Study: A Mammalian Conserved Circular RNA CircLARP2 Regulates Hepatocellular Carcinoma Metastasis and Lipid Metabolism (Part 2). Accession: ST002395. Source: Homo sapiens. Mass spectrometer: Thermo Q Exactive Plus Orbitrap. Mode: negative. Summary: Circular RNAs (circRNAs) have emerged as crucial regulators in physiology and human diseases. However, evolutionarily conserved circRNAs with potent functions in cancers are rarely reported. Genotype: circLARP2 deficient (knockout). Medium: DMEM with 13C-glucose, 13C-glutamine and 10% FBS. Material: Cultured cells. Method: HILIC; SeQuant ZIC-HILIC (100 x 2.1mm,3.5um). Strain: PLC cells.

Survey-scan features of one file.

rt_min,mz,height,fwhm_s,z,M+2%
9.14,722.536,2.5e5,3,-,-
9.14,705.549,2.4e5,3,1,63
9.14,723.539,2.0e5,3,-,-
9.14,695.516,1.8e5,3,-,-
9.14,694.512,1.7e5,3,-,-
9.15,810.565,5.9e5,2,1,11
9.15,836.580,2.0e5,3,1,13
9.17,828.576,3.6e5,2,1,30
9.18,831.586,3.6e5,3,1,28
9.18,841.620,2.4e5,3,1,87
9.18,839.615,1.9e5,3,1,-
9.18,112.985,8.5e5,5,-,-
9.18,118.030,1.7e5,3,1,-
9.19,802.561,1.8e5,4,-,-
9.19,743.534,9.2e5,3,1,31
9.19,808.511,1.6e5,2,1,29
9.20,116.928,5.6e5,6,-,-
9.20,181.054,4.2e5,5,-,-
9.20,134.894,2.3e5,2,-,-
9.20,782.496,1.5e5,3,1,25
9.20,790.537,3.7e5,3,1,33
9.20,786.565,1.8e5,3,1,-
9.22,760.550,6.8e5,2,1,13
9.22,767.534,2.4e5,3,1,39
9.22,838.597,1.7e5,2,1,-
9.22,819.586,2.3e5,4,1,40
9.22,816.573,1.7e5,4,1,36
9.23,751.538,1.0e6,4,1,33
9.25,799.590,2.2e5,3,-,-
9.26,793.571,4.9e5,3,1,26
9.26,790.562,4.0e5,3,1,25
9.26,803.604,3.1e5,3,1,76
9.26,801.597,2.8e5,4,1,-
9.26,800.594,2.2e5,3,-,-
9.26,798.587,1.6e5,3,-,-
9.26,735.557,6.6e5,3,1,80
9.26,730.539,1.6e5,3,-,-
9.27,733.550,5.4e5,3,1,-
9.27,822.438,4.1e5,2,1,22
9.27,731.543,3.2e5,3,-,-
